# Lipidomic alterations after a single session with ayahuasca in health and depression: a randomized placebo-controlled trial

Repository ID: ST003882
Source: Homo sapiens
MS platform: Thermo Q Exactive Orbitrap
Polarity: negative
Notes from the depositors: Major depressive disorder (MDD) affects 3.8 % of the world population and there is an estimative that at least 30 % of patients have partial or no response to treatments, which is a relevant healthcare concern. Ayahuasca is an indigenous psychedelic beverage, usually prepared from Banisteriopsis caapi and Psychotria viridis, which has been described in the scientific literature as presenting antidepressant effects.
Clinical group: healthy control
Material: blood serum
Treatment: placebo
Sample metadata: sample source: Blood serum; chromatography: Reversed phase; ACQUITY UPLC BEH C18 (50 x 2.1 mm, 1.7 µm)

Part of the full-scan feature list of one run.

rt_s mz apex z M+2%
512 285.1344 1.1e5 - -
512 293.8913 1.5e5 - -
512 595.2758 1.5e5 - -
512 376.2963 1.4e5 - -
512 466.5832 1.4e5 - -
512 182.9885 9.1e4 - -
513 267.2330 2.2e5 - -
513 298.1565 2.1e5 - -
513 211.1338 1.1e5 - -
514 793.5679 2.8e5 - -
514 731.4770 1.9e5 - -
514 157.0505 1.8e5 - -
514 140.9720 1.7e5 - -
514 411.3483 1.6e5 - -
515 317.1605 2.1e5 - -
515 685.6001 1.9e5 - -
515 259.1187 1.6e5 - -
515 224.0233 1.5e5 - -
515 116.0800 1.4e5 - -
515 285.2072 1.3e5 - -
515 173.0456 1.2e5 - -
515 199.1340 1.5e5 - -
515 333.1554 1.2e5 - -
516 387.0259 3.6e5 - -
516 515.2812 2.6e5 - -
516 418.9137 1.9e5 - -
516 425.3646 1.3e5 - -
516 393.1707 1.2e5 - -
516 231.0874 1.0e5 - -
517 337.2360 3.7e5 - -
517 216.9918 3.3e5 - -
517 415.2333 2.0e5 - -
517 144.1110 1.9e5 - -
517 239.1289 1.6e5 - -
517 545.0153 1.1e5 - -
518 217.0137 3.0e5 - -
518 202.0296 2.6e5 - -
518 647.5115 2.1e5 - -
518 401.2187 2.0e5 - -
518 433.3164 2.0e5 - -
518 139.0070 1.8e5 - -
518 390.2965 1.3e5 - -
518 241.1807 1.2e5 - -
518 854.5928 4.6e5 - -
518 271.2282 1.7e5 - -
518 113.9262 1.5e5 - -
518 693.3016 1.5e5 - -
518 371.1703 1.4e5 - -
518 256.9460 1.2e5 - -
519 563.2754 3.2e5 - -
519 660.5537 2.1e5 - -
519 215.1288 1.7e5 - -
519 132.8678 1.6e5 - -
519 358.9458 1.5e5 - -
519 664.3209 1.5e5 - -
519 375.2029 1.2e5 - -
519 315.9279 1.1e5 - -
520 203.9907 2.0e5 - -
520 329.1605 2.0e5 - -
520 274.9621 1.8e5 - -
520 243.1601 1.2e5 - -
520 141.0235 3.2e5 - -
520 465.5844 2.6e5 - -
520 407.2938 1.8e5 - -
521 465.3612 3.5e5 - -
521 565.2678 3.3e5 - -
521 627.3417 2.6e5 - -
521 369.3014 2.1e5 - -
521 357.1917 2.0e5 - -
521 336.9643 1.8e5 - -
521 162.0197 1.7e5 - -
521 675.5415 1.5e5 - -
522 495.3372 4.3e5 - -
522 242.1761 3.5e5 - -
522 846.6201 2.7e5 - -
522 676.2915 2.4e5 - -
522 387.3295 2.0e5 - -
522 495.3176 1.6e5 - -
522 441.0178 1.5e5 - -
522 234.9757 1.1e5 - -
523 270.2522 2.0e5 - -
523 509.3339 1.6e5 - -
523 391.3159 4.2e5 - -
523 492.2468 2.3e5 - -
523 203.0295 2.0e5 - -
523 671.2971 1.9e5 - -
523 216.9174 1.9e5 - -
523 765.2872 1.8e5 - -
523 351.2209 1.6e5 - -
523 264.9463 1.3e5 - -
524 465.5674 3.7e5 - -
524 372.3039 3.5e5 - -
524 641.2614 3.2e5 - -
524 446.2606 2.2e5 - -
524 621.2081 2.1e5 - -
524 789.6122 2.0e5 - -
524 517.2797 2.0e5 - -
524 255.9490 1.2e5 - -
524 545.0129 1.1e5 - -
525 141.0111 3.5e5 - -
